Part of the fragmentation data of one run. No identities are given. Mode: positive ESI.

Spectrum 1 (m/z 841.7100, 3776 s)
```text
824.0530,16
783.8346,2
782.8875,3
728.9401,2
656.8436,7
184.0975,100
```

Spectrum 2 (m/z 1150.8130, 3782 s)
```text
1133.3501,74
1132.4156,24
1119.2133,24
1115.3602,53
1106.9084,40
1092.7936,19
1077.4594,19
1049.1005,55
1039.1771,46
1012.3749,36
1011.1226,41
989.0254,35
880.7759,24
877.0929,31
812.7266,27
740.4867,32
664.8766,22
663.7378,32
645.8925,25
590.6538,24
588.5295,24
587.8134,24
564.5918,27
550.3011,33
548.5356,100
547.5106,62
543.8147,31
535.0553,20
524.5961,19
519.5575,24
496.5987,19
481.8621,24
475.4960,30
448.7141,20
444.4449,19
439.7537,20
```

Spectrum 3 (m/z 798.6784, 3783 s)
```text
781.9022,3
780.9292,52
755.7753,2
741.0596,4
739.8044,16
738.9807,3
686.6302,6
658.8105,3
657.8356,100
636.8596,2
618.9517,8
459.5155,16
184.8268,4
184.1376,31
```

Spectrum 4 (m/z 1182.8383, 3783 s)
```text
1165.5217,100
1164.3911,10
1124.5536,9
1085.3291,17
1071.5488,28
1069.3241,13
1064.1108,7
1055.2911,8
1053.2144,9
1040.1337,9
1035.1394,14
1027.9958,8
998.5988,10
967.1042,21
886.1107,10
841.0076,8
761.5275,15
698.5441,10
696.8792,19
686.3817,14
653.7615,9
621.0707,19
606.9205,7
605.6066,14
603.7118,14
594.6627,7
580.6583,10
570.4904,8
554.7211,17
548.6598,10
534.3182,18
498.9377,12
427.4934,9
421.4389,13
419.5136,8
293.3621,9
```

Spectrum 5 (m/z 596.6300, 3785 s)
```text
596.6328,100
578.5831,23
577.6100,1
560.5720,2
356.3881,3
352.3926,1
340.3565,1
328.3570,3
324.3615,1
312.3258,6
302.3048,2
300.3253,2
296.3302,1
294.3147,1
284.2945,9
272.2945,1
266.2840,4
256.2627,1
97.1011,1
95.0855,1
```

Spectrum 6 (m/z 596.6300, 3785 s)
```text
579.7687,3
578.8242,100
577.8784,4
```

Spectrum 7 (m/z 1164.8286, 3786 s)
```text
1147.2783,39
1133.2471,9
1108.3312,5
1107.1656,8
1106.0461,8
1105.1737,7
1091.4558,5
1077.0856,5
1053.4917,11
1052.8459,26
1026.5917,6
1003.0997,52
1000.1316,5
963.0604,6
841.0920,10
826.9282,9
783.9119,7
678.8893,100
661.7600,7
661.0162,13
641.7702,8
640.9099,19
626.6960,6
607.7037,6
604.6702,13
588.6765,6
562.5506,10
561.6512,7
560.5291,8
552.7024,12
550.5615,6
539.1082,6
530.4613,6
524.8319,6
440.8675,5
410.7964,5
```

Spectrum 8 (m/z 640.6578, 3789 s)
```text
623.6512,5
622.8438,100
606.8539,3
604.8453,4
594.7930,11
580.8416,9
578.8403,3
566.7907,7
564.8678,3
552.7528,5
550.7383,2
538.7490,5
534.8569,2
524.7042,5
520.7900,3
510.6983,11
496.6646,14
464.6964,5
```

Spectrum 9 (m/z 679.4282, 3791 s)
```text
660.6567,5
598.5526,2
567.3033,3
516.9498,2
511.2415,100
480.4150,2
455.1799,16
399.1107,3
386.8566,2
328.3206,4
320.6978,2
300.2876,6
282.2803,3
260.7096,2
185.0766,2
184.0723,5
148.9626,2
109.1010,3
```

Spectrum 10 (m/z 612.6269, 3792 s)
```text
595.7380,5
594.8706,100
593.9401,7
578.8912,21
577.9163,3
576.9252,6
566.9136,2
556.6516,10
555.6256,7
552.8270,2
524.7999,2
496.7625,2
454.6552,3
440.6554,7
408.7462,2
399.2281,6
394.6549,2
371.2809,7
357.3092,6
355.3461,4
```

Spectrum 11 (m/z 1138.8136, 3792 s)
```text
1122.0669,32
1121.2471,38
1103.2577,11
1081.5425,13
1079.5819,28
1071.6312,12
1051.7744,19
1051.1428,15
1027.3567,100
1026.2350,18
1013.8722,12
958.1796,10
939.9523,14
937.2970,13
920.7808,25
847.0435,21
801.1467,27
747.8715,13
725.9062,10
703.6971,22
674.9531,12
652.9562,51
632.8330,20
597.2379,14
591.7407,12
584.1044,14
581.8782,12
578.3694,13
564.7155,12
562.5145,27
536.6582,15
535.3229,10
528.5378,14
499.4541,22
468.3610,13
284.0875,16
```

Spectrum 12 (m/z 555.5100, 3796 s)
```text
538.6886,17
537.7058,25
536.7950,11
520.8021,6
519.7050,3
500.5576,4
499.5956,23
498.8446,2
471.5719,5
457.3967,4
443.4414,5
429.4796,3
415.4393,2
219.1819,9
217.2567,5
203.2133,5
201.8920,13
201.1504,100
173.1795,32
149.1481,3
```

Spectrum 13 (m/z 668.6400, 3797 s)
```text
650.6337,100
649.6263,8
632.6239,14
612.4610,81
611.4583,8
556.3978,36
555.3956,8
320.3062,2
319.3025,8
318.2990,7
312.2981,2
302.2953,6
301.2925,21
300.2890,18
284.2847,6
283.2818,18
282.2786,15
266.2585,3
265.2712,10
264.2677,8
```

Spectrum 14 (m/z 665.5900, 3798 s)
```text
649.4594,3
648.7841,100
648.0742,31
647.0479,17
633.8777,9
630.7621,47
630.0153,3
618.8602,4
617.8616,10
609.6367,30
608.7296,6
553.5055,3
364.4193,11
363.4182,11
341.4240,18
290.3499,6
289.3341,5
```

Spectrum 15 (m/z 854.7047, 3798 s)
```text
671.6124,21
670.6080,2
185.0768,9
184.0729,100
124.9994,8
```

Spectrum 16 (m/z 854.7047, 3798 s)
```text
837.8757,8
837.0845,33
836.0199,8
819.9714,4
798.9819,2
797.9600,2
796.9159,5
795.8488,100
794.8867,15
767.7101,8
742.9791,7
741.8859,5
734.4309,2
713.8738,29
711.8599,2
692.8291,2
674.9352,3
671.8351,3
669.8767,3
614.7823,3
613.7594,3
597.8079,3
485.1599,2
483.7708,2
185.1959,3
184.2187,15
```

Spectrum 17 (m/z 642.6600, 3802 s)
```text
642.6675,100
624.6557,26
623.6522,11
608.6600,6
596.6235,12
595.6202,7
582.6093,8
568.5921,6
554.5759,4
540.5615,4
526.5452,4
512.5292,6
511.5267,5
498.5137,13
497.5107,11
484.4985,32
483.4958,30
482.4909,7
438.4943,8
437.4900,11
436.4862,4
428.4358,13
427.4328,16
426.4273,5
414.4202,9
413.4171,15
412.4125,5
381.4276,6
356.3830,4
354.3995,8
353.3964,17
352.3927,10
300.3201,5
299.3159,4
297.3342,10
296.3303,8
```

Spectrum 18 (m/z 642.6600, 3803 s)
```text
624.9147,84
623.9254,100
623.2026,4
608.9257,5
607.9011,6
605.9466,3
596.8849,8
595.8749,11
582.8461,5
581.8416,8
580.9460,3
579.8672,4
568.8495,3
567.8629,5
565.8911,3
553.8704,4
539.7935,4
525.7958,3
512.8318,3
511.7632,7
498.7115,7
497.7236,13
496.7457,3
484.7369,16
483.7161,30
482.7307,11
465.7463,3
455.6904,3
453.6926,5
452.7759,5
451.7088,5
441.6844,3
438.6761,5
437.7079,11
436.7024,5
427.6509,15
```

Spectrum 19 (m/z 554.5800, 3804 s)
```text
554.5826,100
536.5674,1
499.3317,4
396.7982,1
341.2145,1
317.6889,1
309.2795,4
300.3249,2
297.3345,3
296.3292,2
255.2317,7
251.3081,1
201.1269,16
111.1160,1
109.1033,1
```

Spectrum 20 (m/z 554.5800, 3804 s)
```text
537.7360,67
536.8885,35
535.8862,7
519.7703,25
508.7007,3
507.7841,3
506.7770,3
501.7618,7
499.5347,14
498.8038,3
219.2543,7
201.2455,100
173.1697,26
158.0784,3
145.1788,5
```

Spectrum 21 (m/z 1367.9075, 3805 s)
```text
1350.5582,55
1349.7874,32
1338.9204,48
1310.3466,64
1308.4716,89
1303.3438,33
1255.5350,33
1253.4463,26
1237.4717,56
1231.8209,53
1205.9913,30
1177.3364,27
1125.0258,24
1113.9314,28
1110.4672,36
1072.2754,32
985.1445,25
972.0121,32
848.7244,52
822.7229,53
821.7606,100
820.7688,55
807.1008,26
802.6342,24
794.8577,41
767.4528,35
756.7656,29
755.9539,37
745.1282,28
677.8464,28
548.6605,32
546.6940,30
545.5552,46
542.2131,41
534.5930,34
519.4432,23
```

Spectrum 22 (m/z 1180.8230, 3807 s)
```text
1163.4420,100
1149.3274,48
1133.3638,15
1121.7993,20
1092.0499,19
1090.3132,16
1070.4307,21
1069.2255,22
1047.9751,17
1024.7783,14
1019.2371,42
1001.1819,15
994.3639,21
942.8594,14
898.8665,34
870.9108,18
858.0934,18
830.5020,24
788.9329,15
759.8950,14
726.7068,21
694.9156,26
649.8216,19
646.8501,17
634.8794,22
605.7000,25
604.3407,15
603.7321,14
596.5015,16
594.5309,29
591.7828,17
580.6165,16
578.7499,24
568.2744,26
480.5548,15
424.7604,14
```

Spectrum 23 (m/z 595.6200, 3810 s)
```text
577.8222,78
576.8015,100
```

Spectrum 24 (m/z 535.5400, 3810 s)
```text
518.6746,7
517.7633,100
516.7644,12
506.7546,3
503.7744,7
499.7350,13
493.6919,6
491.7818,3
485.7201,4
477.7850,10
475.7135,4
451.6578,3
423.6597,3
```

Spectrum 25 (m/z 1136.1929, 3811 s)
```text
640.6584,52
622.6494,8
496.5440,100
482.4925,10
468.4778,2
440.4455,2
436.4868,3
426.4356,4
412.4133,16
366.4105,3
299.3173,3
296.3311,4
```

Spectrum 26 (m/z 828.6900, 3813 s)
```text
810.9354,49
793.0841,3
782.9437,5
771.0206,2
769.9713,3
769.2487,3
752.0881,2
741.8831,3
736.3896,2
717.0073,3
696.0363,2
687.9589,44
686.9200,9
666.9656,4
643.9169,16
612.7900,3
586.7136,3
562.8076,2
519.5780,2
185.1755,20
184.2059,100
```

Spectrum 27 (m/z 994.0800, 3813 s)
```text
498.5507,48
497.5478,100
496.5447,49
```

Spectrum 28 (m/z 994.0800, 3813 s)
```text
499.3687,3
498.6908,50
497.7299,100
496.7724,55
```

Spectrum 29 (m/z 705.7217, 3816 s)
```text
689.8317,2
688.9814,11
687.9045,100
686.9602,42
676.0025,4
673.8735,8
673.0904,3
670.9675,2
670.0048,7
669.1043,4
663.8776,3
661.0546,3
659.8985,3
658.9182,4
650.3690,3
649.5541,39
647.8289,9
646.7922,4
645.8980,6
645.0748,2
630.8181,3
629.5709,5
618.8517,3
605.8534,3
593.7098,5
592.7693,3
579.5955,8
564.8305,10
519.7494,3
477.4286,3
438.5300,2
435.6564,3
421.4709,2
393.4000,9
185.0078,4
184.1364,28
```

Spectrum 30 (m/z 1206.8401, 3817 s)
```text
1192.5029,25
1190.6514,33
1189.4681,100
1175.3228,49
1165.7601,28
1150.4900,25
1147.3624,66
1146.3682,55
1128.0752,55
1121.6163,60
1106.2765,37
1094.1959,34
1084.4678,31
1077.2736,28
1044.0028,57
1043.0104,44
1022.1307,28
937.6689,56
885.3485,26
841.0024,35
775.9000,32
716.6722,26
711.0044,29
693.2930,34
642.0325,35
630.7043,26
621.7379,32
604.6876,37
603.7378,35
572.5844,28
570.3423,36
566.4521,30
561.6854,32
539.4013,26
505.6092,35
232.1876,33
```

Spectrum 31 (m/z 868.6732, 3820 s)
```text
851.0383,9
850.1554,6
810.9625,2
809.8673,8
808.8063,11
781.7600,8
770.9572,2
757.0015,3
755.9657,3
685.8400,2
683.7943,41
661.8889,4
499.7257,8
498.7140,84
497.7319,96
496.7249,35
208.1281,4
184.1714,100
```

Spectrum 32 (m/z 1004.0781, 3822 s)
```text
1004.0786,19
987.1644,4
986.1552,12
946.2333,2
943.9148,2
667.8458,2
509.6890,3
508.7237,100
497.6814,3
496.7372,81
443.4976,2
417.4496,3
```

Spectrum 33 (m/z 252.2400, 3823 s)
```text
235.2392,4
196.1011,5
180.8760,52
153.8434,12
153.1826,100
138.8159,11
138.1810,85
113.1539,13
```

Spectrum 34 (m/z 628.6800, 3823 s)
```text
610.5972,4
497.5475,100
496.5441,24
450.5022,2
290.2821,3
280.2637,5
276.3069,2
264.2684,20
262.2523,26
203.1431,2
193.0840,2
191.7733,2
149.0597,6
135.0803,2
133.1414,3
132.1379,22
128.1377,2
106.9124,3
97.1017,3
```

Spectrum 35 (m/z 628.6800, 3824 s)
```text
610.8552,6
498.4106,8
497.7745,100
496.8083,26
```

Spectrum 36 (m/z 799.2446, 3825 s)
```text
783.0156,16
782.0126,49
764.9697,3
763.9067,3
756.6652,2
754.3512,2
743.9507,3
743.1743,4
741.9867,11
740.9011,8
740.1287,2
724.2335,2
716.9756,2
685.8855,2
671.0803,2
659.8727,30
658.8662,59
654.6658,2
607.9800,2
560.6605,7
545.7100,2
529.9874,3
480.6909,2
186.0241,2
184.9547,10
184.1362,100
```

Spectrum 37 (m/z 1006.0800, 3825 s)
```text
804.4102,2
603.5392,3
510.5592,40
509.5473,8
508.5457,3
498.5367,3
497.5489,9
496.5446,37
459.3297,3
431.3023,100
419.2603,2
403.2708,57
199.9501,2
```

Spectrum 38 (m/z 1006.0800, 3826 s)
```text
989.2830,3
988.2699,20
946.9301,2
946.1635,3
823.3998,3
770.0521,3
636.8981,3
603.8259,5
600.6459,2
587.7133,3
575.7267,2
511.4557,3
510.7909,100
509.7675,16
508.7259,6
498.8319,8
497.7549,16
496.6913,75
479.3042,2
447.5467,5
432.4413,8
431.4218,99
429.4402,4
419.4787,2
403.4138,35
375.4380,2
```

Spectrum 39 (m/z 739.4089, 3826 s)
```text
722.6023,82
721.8881,100
720.9459,54
719.9465,7
706.9580,5
703.9758,7
703.0236,5
697.8352,5
695.9419,6
695.1479,6
683.7615,46
682.8372,28
681.8972,9
680.9875,4
679.0621,11
664.0896,4
655.9611,6
641.8967,13
640.8818,11
637.7987,10
625.9489,5
619.9628,7
619.0331,6
615.7464,9
614.8222,21
608.9270,13
606.8928,10
605.8929,6
597.8456,5
594.8991,5
552.7329,5
440.8401,8
376.4200,9
364.1639,5
340.1319,49
251.3172,5
```

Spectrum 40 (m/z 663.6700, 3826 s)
```text
663.6741,5
613.2645,4
607.3909,11
564.2292,3
551.3268,45
495.2645,100
439.2041,14
311.7315,3
285.1548,4
266.9843,5
244.1725,3
217.8090,2
186.8079,3
186.7963,3
153.1565,3
110.0118,3
```

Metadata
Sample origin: Homo sapiens
Acquired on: LTQ Orbitrap Velos
Run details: method: lipidomics LC-MS/MS positive mode, HSS T3 column, LTQ Orbitrap Velos; treatment: mock infection; time: 0 h; material: primary human airway epithelial cells
Study: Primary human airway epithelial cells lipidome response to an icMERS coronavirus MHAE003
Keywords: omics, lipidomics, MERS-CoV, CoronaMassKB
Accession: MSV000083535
